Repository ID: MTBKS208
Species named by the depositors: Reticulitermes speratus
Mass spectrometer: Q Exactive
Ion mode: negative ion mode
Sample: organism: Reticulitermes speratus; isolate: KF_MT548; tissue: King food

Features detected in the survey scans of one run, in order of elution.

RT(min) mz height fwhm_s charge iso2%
21.52 317.882 8.3e3 30 - -
21.55 384.163 2.4e4 8 - -
21.72 372.904 9.1e3 18 - -
21.72 416.813 8.2e3 55 - -
21.81 744.430 9.9e3 7 - -
21.83 411.870 8.9e3 88 - -
21.86 469.784 7.1e4 12 - -
21.86 511.795 6.7e4 14 - -
21.86 348.861 3.9e4 6 - -
21.86 507.802 3.4e4 6 - -
21.86 502.786 2.3e4 9 - -
21.89 407.864 1.2e4 112 - -
21.89 401.856 8.1e3 23 - -
21.91 653.432 6.3e4 6 1 -
21.91 589.767 8.4e3 24 - -
21.96 348.861 5.5e4 6 - -
22.07 405.850 1.5e4 24 - -
22.07 453.824 1.2e4 12 - -
22.07 602.798 1.0e4 15 - -
22.07 389.876 1.0e4 33 - -
22.07 375.880 9.8e3 103 - -
22.07 255.125 8.1e3 64 - -
22.07 525.987 8.1e3 12 - -
22.10 239.950 4.2e4 7 - -
22.10 317.967 2.5e4 321 - -
22.10 578.793 2.3e4 9 - -
22.10 324.883 2.2e4 10 - -
22.10 419.988 2.1e4 9 - -
22.10 460.858 2.0e4 13 - -
22.10 480.856 1.9e4 9 - -
22.10 264.875 1.9e4 7 - -
22.10 248.889 1.8e4 10 - -
22.10 549.784 1.7e4 9 - -
22.10 489.832 1.7e4 10 - -
22.10 241.947 1.4e4 10 - -
22.13 355.102 9.1e3 42 - -
22.16 498.790 6.9e4 10 - -
22.16 390.873 5.5e4 10 - -
22.16 507.802 5.3e4 7 - -
22.16 366.908 5.3e4 10 - -
22.16 350.860 4.4e4 9 - -
22.16 432.823 3.3e4 9 - -
22.16 503.786 2.4e4 10 - -
22.16 434.896 8.2e3 27 - -
22.24 623.421 3.2e4 12 1 -
22.29 281.250 1.9e4 10 - -
22.29 429.182 1.2e4 10 - -
22.32 437.328 1.9e4 8 - -
22.35 453.302 1.8e4 10 - -
22.35 227.895 1.3e4 9 - -
22.38 390.873 6.6e4 7 1 -
22.38 366.908 6.4e4 7 - -
22.38 350.860 5.3e4 7 - -
22.38 232.932 3.3e4 7 - -
22.38 432.823 2.9e4 9 - -
22.38 379.866 2.8e4 9 - -
22.38 503.786 2.5e4 7 - -
22.38 346.866 2.3e4 12 - -
22.38 257.914 1.9e4 218 - -
22.38 351.871 1.7e4 11 - -
22.38 650.735 9.6e3 15 - -
22.38 360.883 9.3e3 11 - -
22.55 465.308 1.1e4 13 - -
22.60 507.801 8.2e4 8 - -
22.60 390.873 6.5e4 8 - -
22.60 350.860 6.3e4 6 - -
22.60 503.787 4.8e4 8 - -
22.60 504.784 4.3e4 10 - -
22.60 416.849 4.0e4 6 - -
22.60 432.823 3.9e4 8 - -
22.60 582.750 3.0e4 15 - -
22.60 356.833 2.5e4 6 - -
22.60 566.777 1.7e4 10 - -
22.60 482.815 1.3e4 10 - -
22.60 440.795 1.2e4 20 - -
22.60 650.738 1.1e4 10 - -
22.60 290.856 1.1e4 12 - -
22.60 418.848 1.0e4 13 - -
22.62 542.825 8.0e3 61 - -
22.68 742.450 1.4e4 8 - -
22.75 332.851 8.1e3 77 - -
22.96 469.784 7.5e4 9 - -
22.96 348.861 6.2e4 7 - -
22.96 507.802 3.4e4 7 - -
23.03 558.800 1.2e4 83 - -
23.06 453.824 8.1e3 52 - -
23.12 435.291 3.1e4 11 1 -
23.12 419.317 2.9e4 11 1 -
23.18 313.277 1.6e4 10 - -
23.18 637.437 1.3e4 12 1 -
23.20 507.802 5.7e4 7 - -
23.20 348.861 3.8e4 8 - -
23.20 366.908 3.7e4 7 - -
23.20 350.860 3.5e4 7 - -
23.20 503.786 3.2e4 19 - -
23.20 582.750 1.4e4 13 - -
23.20 596.763 1.1e4 25 - -
23.20 229.073 8.8e3 17 - -
23.26 535.810 8.8e3 34 - -
23.37 507.802 7.8e4 7 - -
23.37 403.851 5.9e4 1390 - -
23.37 366.908 4.8e4 7 - -
23.37 390.873 4.4e4 7 1 15
23.37 504.785 3.6e4 7 - -
23.37 350.860 3.2e4 9 - -
23.37 432.823 2.9e4 12 - -
23.37 521.816 9.4e3 13 - -
23.37 640.762 9.3e3 67 - -
23.37 290.855 8.1e3 18 - -
23.52 572.774 1.7e4 7 - -
23.55 721.399 3.3e4 7 - -
23.55 654.428 3.0e4 7 1 -
23.55 627.408 2.3e4 7 - -
23.55 736.355 1.8e4 7 - -
23.55 705.425 1.8e4 7 - -
23.55 372.904 8.3e3 14 - -
23.79 542.825 1.0e4 33 - -
23.81 426.842 8.3e4 323 - -
23.83 589.767 9.5e3 21 - -
23.83 489.813 9.5e3 75 - -
23.86 584.751 8.1e4 14 - -
23.86 247.984 7.8e4 11 - -
23.86 475.814 7.4e4 7 - -
23.86 506.783 7.3e4 10 - -
23.86 306.861 6.6e4 7 - -
23.86 381.862 6.4e4 7 - -
23.86 591.765 5.5e4 10 - -
23.86 323.999 4.9e4 10 - -
23.86 337.865 4.7e4 7 - -
23.86 232.932 4.6e4 10 - -
23.86 596.761 4.4e4 12 - -
23.86 360.884 4.3e4 10 - -
23.86 236.931 4.2e4 17 - -
23.86 504.807 4.2e4 13 - -
23.86 593.764 4.1e4 14 - -
23.86 344.868 3.9e4 13 - -
23.86 356.833 3.8e4 9 - -
23.86 428.829 3.7e4 13 - -
23.86 412.855 3.6e4 10 - -
23.86 342.858 3.5e4 11 - -
23.86 523.852 3.5e4 7 - -
23.86 543.769 3.3e4 11 - -
23.86 311.854 3.2e4 11 - -
23.86 482.816 3.1e4 11 - -
23.86 526.849 3.1e4 10 - -
23.86 575.792 3.1e4 10 - -
23.86 281.952 3.1e4 10 - -
23.86 361.892 3.0e4 11 - -
23.86 474.836 3.0e4 14 - -
23.86 266.970 2.8e4 18 - -
23.86 455.792 2.7e4 12 - -
23.86 556.819 2.7e4 11 - -
23.86 264.032 2.7e4 10 - -
23.86 229.938 2.5e4 11 - -
23.86 418.849 2.3e4 11 - -
23.86 342.010 2.3e4 14 - -
23.86 327.958 2.2e4 15 - -
23.86 376.894 2.2e4 12 - -
23.86 440.796 2.1e4 13 - -
23.86 458.862 2.1e4 11 - -
23.86 434.822 2.1e4 10 - -
23.86 334.867 2.1e4 10 - -
23.86 434.897 2.1e4 10 - -
23.86 520.780 2.0e4 35 - -
23.86 384.058 1.9e4 13 - -
23.86 566.778 1.9e4 13 - -
23.86 465.825 1.9e4 10 - -
23.86 424.822 1.8e4 11 - -
23.86 225.961 1.8e4 18 - -
23.86 450.871 1.8e4 10 - -
23.89 304.910 2.1e4 23 - -
23.89 427.858 2.0e4 428 - -
23.89 332.851 1.0e4 195 - -
23.93 453.274 2.2e4 30 - -
23.93 411.884 1.9e4 15 - -
23.93 359.976 1.6e4 17 - -
23.93 648.780 1.5e4 13 - -
23.93 624.789 1.3e4 23 - -
23.93 521.218 1.3e4 25 - -
23.93 463.900 1.2e4 13 - -
23.93 259.935 1.1e4 32 - -
23.93 404.868 1.1e4 28 - -
23.93 500.811 9.7e3 32 - -
23.93 530.800 9.6e3 11 - -
23.93 305.911 9.6e3 37 - -
23.93 495.847 9.4e3 89 - -
23.93 560.797 9.4e3 45 - -
23.93 297.829 9.1e3 18 - -
23.93 348.836 8.7e3 118 - -
24.03 659.398 3.8e4 10 1 29
24.11 637.437 6.3e4 13 1 -
24.13 551.280 1.6e4 9 - -
24.13 597.276 9.6e3 14 - -
24.15 451.344 8.3e4 9 1 -
24.15 528.279 3.8e4 11 1 -
24.15 513.314 1.5e4 11 - -
24.15 483.281 1.5e4 9 - -
24.15 519.332 1.3e4 8 - -
24.15 419.333 9.0e3 6 - -
24.15 429.361 8.1e3 8 - -
24.18 535.306 2.6e4 9 - -
24.18 499.326 1.1e4 9 - -
24.18 613.248 1.0e4 8 - -
24.18 531.288 1.0e4 8 - -
24.18 741.319 9.7e3 10 - -
24.18 739.322 9.4e3 8 - -
24.21 505.336 1.2e4 27 - -
24.24 503.786 6.1e4 11 - -
24.24 366.908 5.6e4 8 - -
24.24 504.783 5.0e4 8 - -
24.24 335.864 4.0e4 8 - -
24.24 350.860 3.8e4 6 - -
24.24 337.864 3.1e4 10 - -
24.24 505.806 2.4e4 12 - -
24.24 351.870 2.2e4 10 - -
24.24 432.823 2.2e4 10 - -
24.24 379.866 2.0e4 10 - -
24.24 566.776 1.8e4 15 - -
24.24 434.896 1.2e4 10 - -
24.24 514.800 1.1e4 8 - -
24.24 484.837 1.0e4 20 - -
24.24 455.790 9.3e3 17 - -
24.24 295.907 8.2e3 79 - -
24.27 390.873 6.4e4 6 1 17
24.27 290.856 9.4e3 8 - -
24.50 469.784 8.0e4 10 - -
24.50 729.184 3.1e4 7 1 69
24.50 417.858 1.1e4 23 - -
24.50 551.784 8.9e3 28 - -
24.50 310.995 8.0e3 219 - -
24.77 348.861 7.9e4 7 - -
24.77 390.873 5.4e4 7 - -
24.77 507.802 4.7e4 7 - -
24.77 512.799 4.2e4 7 - -
24.77 366.908 3.8e4 7 - -
24.77 432.823 3.6e4 7 - -
24.77 416.849 3.5e4 7 - -
24.77 509.801 3.4e4 13 - -
24.77 350.860 2.6e4 7 - -
24.77 498.790 2.4e4 5 - -
24.77 428.828 8.9e3 15 - -
24.77 500.811 8.7e3 25 - -
24.77 434.822 8.2e3 25 - -
24.85 411.351 1.4e4 10 - -
24.89 671.399 5.4e4 12 1 39
24.89 459.330 3.5e4 24 1 -
25.02 374.898 1.2e4 386 - -
25.02 617.773 1.1e4 17 - -
25.02 524.852 1.0e4 44 - -
25.02 640.762 8.6e3 82 - -
25.16 411.254 2.2e4 9 - -
25.16 395.280 1.9e4 9 - -
25.19 507.801 7.1e4 13 - -
25.19 366.908 3.2e4 8 - -
25.19 504.784 3.0e4 8 - -
25.19 348.861 2.9e4 8 - -
25.19 503.786 2.7e4 11 - -
25.19 350.860 1.9e4 8 - -
25.19 566.777 1.2e4 8 - -
25.26 663.386 1.5e4 9 - -
25.28 757.375 4.0e4 9 1 49
25.28 741.402 2.2e4 9 1 52
25.28 690.404 1.6e4 9 1 -
25.28 665.383 1.1e4 9 - -
25.28 841.337 8.7e3 8 - -
25.28 772.332 8.7e3 11 - -
25.28 332.862 8.0e3 74 - -
25.44 511.821 1.1e4 22 - -
25.44 440.888 1.1e4 31 - -
25.47 671.399 8.5e3 6 - -
25.49 608.814 8.1e3 48 - -
25.51 596.765 1.5e4 18 - -
25.51 514.800 9.5e3 19 - -
25.51 482.815 9.2e3 9 - -
25.51 518.241 8.9e3 25 - -
25.51 571.776 8.9e3 35 - -
25.51 434.168 8.8e3 45 - -
25.54 552.862 8.0e3 10 - -
25.59 420.843 8.2e4 11 - -
25.59 335.864 7.3e4 7 - -
25.59 350.860 6.9e4 8 - -
25.59 416.849 6.3e4 7 - -
25.59 349.870 5.9e4 7 - -
25.59 432.823 5.6e4 7 - -
25.59 504.783 5.5e4 7 - -
25.59 239.950 5.1e4 7 - -
25.59 379.866 4.6e4 8 - -
25.59 505.805 4.3e4 7 - -
25.59 334.865 3.6e4 7 - -
25.59 543.769 3.4e4 7 - -
25.59 351.870 3.2e4 12 - -
25.59 338.877 3.0e4 6 - -
25.59 304.910 2.6e4 11 - -
25.59 506.784 2.3e4 7 - -
25.59 406.849 2.2e4 11 - -
25.59 434.822 2.1e4 13 - -
25.59 356.832 2.0e4 13 - -
25.59 508.784 1.9e4 7 - -
25.59 523.778 1.7e4 8 - -
25.59 424.821 1.7e4 13 - -
25.59 340.856 1.7e4 10 - -
25.59 588.769 1.6e4 13 - -
25.59 407.829 1.5e4 87 - -
25.59 371.007 1.4e4 13 - -
25.59 310.859 1.4e4 8 - -
25.59 379.158 1.3e4 52 - -
25.59 401.929 1.2e4 35 - -
25.79 283.266 1.3e4 12 - -
25.87 397.371 4.5e4 9 1 -
25.89 323.999 7.6e4 7 - -
25.89 432.823 7.6e4 7 - -
25.89 342.856 7.4e4 9 - -
25.89 381.861 7.2e4 7 - -
25.89 232.932 7.0e4 7 1 -
25.89 340.857 6.4e4 9 - -
25.89 416.849 6.2e4 7 - -
25.89 521.817 6.0e4 9 - -
25.89 221.947 5.9e4 7 - -
25.89 475.814 5.6e4 7 - -
25.89 306.861 5.4e4 7 - -
25.89 464.804 4.8e4 7 - -
25.89 264.032 3.8e4 7 - -
25.89 596.763 3.2e4 11 - -
25.89 229.938 3.1e4 7 - -
25.89 360.883 3.1e4 10 - -
25.89 342.009 3.0e4 7 - -
25.89 327.957 3.0e4 7 - -
25.89 311.854 2.9e4 11 - -
25.89 305.862 2.8e4 7 - -
25.89 521.778 2.8e4 7 - -
25.89 434.896 2.5e4 11 - -
25.89 412.855 2.4e4 12 - -
25.89 527.795 2.4e4 9 - -
25.89 543.767 2.4e4 9 - -
25.89 393.821 2.3e4 7 - -
25.89 434.821 2.2e4 9 - -
25.89 440.795 2.0e4 7 - -
25.89 382.003 1.8e4 14 - -
25.89 406.850 1.7e4 7 - -
25.89 317.882 1.6e4 11 - -
25.89 382.844 1.6e4 7 - -
25.89 229.875 1.5e4 7 - -
25.89 317.893 1.4e4 9 - -
25.89 316.895 1.3e4 16 - -
26.05 500.811 8.9e3 39 - -
26.08 469.844 8.0e3 22 - -
26.11 348.861 5.7e4 9 - -
26.11 432.823 2.9e4 9 - -
26.11 366.908 2.5e4 9 - -
26.11 507.801 2.1e4 12 - -
26.11 350.860 1.8e4 9 - -
26.13 542.825 9.5e3 37 - -
26.29 348.861 8.2e4 9 - -
26.29 366.908 6.6e4 9 - -
26.29 503.787 4.6e4 11 - -
26.29 416.849 3.0e4 9 - -
26.29 356.833 1.7e4 11 - -
26.29 484.837 1.1e4 9 - -
26.35 390.873 7.6e4 9 - -
26.35 420.844 7.2e4 9 - -
26.35 436.818 5.9e4 11 1 10
26.35 350.860 5.1e4 9 - -
26.35 432.823 4.1e4 9 - -
26.35 504.783 3.8e4 11 - -
26.35 419.988 3.0e4 7 - -
26.35 348.872 2.4e4 7 - -
26.35 543.768 2.4e4 15 - -
26.35 239.061 2.1e4 7 - -
26.35 564.817 1.9e4 7 - -
26.35 514.800 1.9e4 9 - -
26.35 337.864 1.8e4 12 - -
26.35 391.890 1.7e4 14 - -
26.35 342.856 1.4e4 5 - -
26.46 366.908 2.6e4 7 - -
26.46 330.901 1.1e4 35 - -
26.46 446.812 9.3e3 142 - -
26.46 591.765 9.3e3 8 - -
26.46 669.786 9.1e3 47 - -
26.46 448.999 8.3e3 38 - -
26.46 551.784 8.2e3 103 - -
26.50 426.911 8.0e3 39 - -
26.52 425.367 1.7e4 8 - -
26.58 580.343 2.6e4 10 1 -
26.64 511.796 4.6e4 8 - -
26.64 348.861 3.2e4 8 - -
26.64 500.788 3.0e4 8 - -
26.64 507.802 2.0e4 8 - -
26.94 529.273 1.1e4 45 - -
26.97 336.860 3.4e4 10 - -
26.97 467.788 3.3e4 13 - -
26.97 366.908 2.5e4 6 - -
26.97 463.771 1.9e4 8 - -
26.97 349.869 1.7e4 8 - -
26.97 335.864 1.7e4 9 - -
26.97 350.860 1.7e4 6 - -
26.99 557.837 6.7e4 6 - -
26.99 507.801 6.6e4 11 - -
26.99 465.790 6.0e4 6 - -
26.99 529.807 5.2e4 6 - -
26.99 348.861 4.7e4 6 - -
